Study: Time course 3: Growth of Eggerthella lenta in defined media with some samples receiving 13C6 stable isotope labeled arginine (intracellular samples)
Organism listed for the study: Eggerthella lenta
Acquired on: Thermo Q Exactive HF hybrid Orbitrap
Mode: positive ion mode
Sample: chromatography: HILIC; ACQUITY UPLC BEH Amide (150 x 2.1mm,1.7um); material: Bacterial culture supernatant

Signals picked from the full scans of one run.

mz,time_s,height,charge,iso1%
161.973,151,4.8e4,-,-
154.134,151,4.4e4,-,-
214.144,151,1.6e5,-,-
115.964,151,1.1e5,-,-
215.105,151,9.6e4,-,-
90.037,151,5.6e4,-,-
164.107,151,4.9e4,-,-
182.978,152,1.5e5,-,-
338.342,152,6.9e4,-,-
141.929,152,6.5e4,-,-
182.969,152,6.1e4,-,-
187.981,152,5.7e4,-,-
89.107,152,4.6e4,-,-
230.248,152,4.5e4,-,-
99.014,152,7.2e4,-,-
77.039,153,6.1e5,-,-
214.112,153,2.3e5,-,-
141.953,153,2.2e5,-,-
196.183,153,9.0e4,-,-
99.969,153,8.0e4,-,-
196.119,153,7.5e4,-,-
298.097,153,6.5e4,-,-
277.860,153,5.2e4,-,-
214.050,153,5.1e4,-,-
167.090,153,4.3e4,-,-
200.074,153,4.3e4,-,-
214.067,154,1.5e5,-,-
338.044,154,7.9e4,-,-
258.886,154,4.5e4,-,-
99.055,155,5.7e4,-,-
432.238,155,4.3e4,-,-
343.023,155,1.1e5,-,-
127.050,155,9.4e4,-,-
272.295,157,1.9e5,-,-
99.013,157,5.3e4,-,-
142.004,157,1.6e5,-,-
215.105,157,1.1e5,-,-
191.093,157,5.6e4,-,-
209.946,157,5.1e4,-,-
78.042,157,4.7e4,-,-
74.094,158,1.5e5,-,-
217.098,158,5.6e4,-,-
213.977,158,5.1e4,-,-
159.027,158,4.4e4,-,-
196.222,158,4.6e4,-,-
342.054,159,5.2e4,-,-
74.100,159,4.1e4,-,-
160.133,159,4.1e4,-,-
61.040,159,6.2e5,-,-
190.090,159,4.6e5,-,-
234.115,159,5.0e4,-,-
154.967,159,4.7e4,-,-
146.987,159,4.4e4,-,-
247.108,160,2.4e5,-,-
99.014,160,5.4e4,-,-
183.032,160,4.7e4,-,-
181.015,160,4.6e4,-,-
114.935,160,4.6e4,-,-
140.107,160,4.3e4,-,-
196.156,161,1.1e5,-,-
144.976,161,8.5e4,-,-
214.977,161,7.6e4,-,-
144.977,161,6.4e4,-,-
201.976,161,5.6e4,-,-
105.070,161,5.1e4,-,-
184.540,161,4.8e4,-,-
160.965,161,3.6e5,-,-
201.991,161,3.1e5,-,-
198.177,161,3.0e5,-,-
197.168,161,9.8e4,-,-
170.081,161,9.2e4,-,-
214.056,161,8.6e4,-,-
213.208,161,8.2e4,-,-
196.220,161,7.1e4,-,-
182.978,162,1.8e5,-,-
140.967,162,6.9e4,-,-
196.121,162,6.7e4,-,-
228.008,162,5.5e4,-,-
117.074,162,4.5e4,-,-
335.931,162,4.4e4,-,-
100.039,162,4.3e4,-,-
214.034,162,2.7e5,-,-
438.834,162,1.1e5,-,-
140.967,162,6.8e4,-,-
214.052,162,6.4e4,-,-
292.904,162,6.1e4,-,-
333.931,162,5.9e4,-,-
180.150,162,5.7e4,-,-
272.903,162,5.5e4,-,-
206.067,162,4.9e4,-,-
197.980,162,4.8e4,-,-
153.102,162,4.8e4,-,-
141.102,163,4.2e4,-,-
214.071,164,3.0e5,-,-
208.047,164,1.2e5,-,-
215.105,164,1.1e5,-,-
200.237,164,1.0e5,-,-
198.196,164,9.2e4,-,-
133.097,164,8.9e4,-,-
193.105,164,4.8e4,-,-
182.022,164,4.1e4,-,-
244.264,164,6.5e5,1,16
198.177,164,2.7e5,-,-
214.030,164,2.4e5,1,17
141.953,164,2.3e5,-,-
214.112,164,1.6e5,-,-
74.094,164,1.6e5,-,-
197.168,164,8.8e4,-,-
184.181,164,4.3e4,-,-
214.064,165,1.5e5,-,-
170.129,165,4.8e4,-,-
213.973,165,4.7e4,-,-
343.212,165,4.3e4,-,-
92.037,166,5.9e5,-,-
183.985,166,1.1e5,-,-
99.014,166,7.0e4,-,-
131.086,167,1.4e5,-,-
99.969,167,5.1e4,-,-
103.131,167,4.4e4,-,-
154.123,167,4.3e4,-,-
119.082,167,7.9e4,-,-
146.097,167,5.2e4,-,-
366.798,167,4.8e4,-,-
432.823,167,4.4e4,-,-
217.098,168,6.4e4,-,-
197.168,169,7.9e4,-,-
211.199,169,4.5e4,-,-
214.115,170,9.6e4,-,-
214.109,170,3.2e5,-,-
198.177,171,2.5e5,-,-
146.118,171,1.4e5,-,-
196.156,171,1.2e5,-,-
182.973,171,8.3e4,-,-
214.127,171,6.0e4,-,-
99.014,171,5.3e4,-,-
464.723,171,5.2e4,-,-
146.987,171,5.0e4,-,-
176.074,171,1.9e5,-,-
96.961,171,1.3e5,-,-
196.187,171,7.3e4,-,-
99.969,171,5.5e4,-,-
200.074,172,4.1e4,-,-
214.070,172,3.4e5,-,-
218.212,174,1.3e5,-,-
113.107,175,1.6e5,-,-
141.990,175,6.4e4,-,-
110.522,175,6.2e4,-,-
183.031,175,5.5e4,-,-
74.108,175,5.5e4,-,-
215.104,175,1.1e5,-,-
99.014,175,6.6e4,-,-
214.204,175,4.4e4,-,-
213.968,175,4.3e4,-,-
115.123,176,2.4e5,-,-
196.153,176,5.6e4,-,-
182.998,177,8.0e4,-,-
214.122,177,7.4e4,-,-
93.074,177,5.8e4,-,-
304.902,177,5.2e4,-,-
230.247,177,5.2e4,-,-
182.994,177,1.7e5,-,-
196.121,177,6.5e4,-,-
215.109,177,5.4e4,-,-
74.093,179,8.7e4,-,-
99.014,179,5.3e4,-,-
72.937,180,6.4e5,-,-
115.964,180,9.3e4,-,-
271.274,180,8.7e4,-,-
99.969,180,5.3e4,-,-
74.108,180,5.0e4,-,-
309.895,181,5.2e4,-,-
246.243,181,4.6e4,-,-
119.975,181,4.3e4,-,-
144.976,181,7.3e4,-,-
74.094,182,1.2e5,-,-
99.969,182,5.5e4,-,-
218.091,182,4.9e4,-,-
146.118,182,8.5e4,-,-
287.015,182,7.5e4,-,-
99.014,182,7.2e4,-,-
142.004,183,1.5e5,-,-
192.069,183,7.8e4,-,-
141.990,183,5.3e4,-,-
209.946,183,5.1e4,-,-
248.863,183,4.9e4,-,-
214.030,184,2.2e5,-,-
182.976,184,1.6e5,-,-
196.156,184,8.5e4,-,-
243.025,184,4.2e4,-,-
182.941,185,5.6e4,-,-
215.105,185,1.0e5,-,-
213.208,185,9.2e4,-,-
198.177,186,2.6e5,-,-
141.953,186,1.8e5,-,-
234.115,186,6.0e4,-,-
221.994,186,5.1e4,-,-
145.105,186,4.6e4,-,-
99.013,187,6.0e4,-,-
241.228,187,4.5e4,-,-
214.060,188,1.0e5,-,-
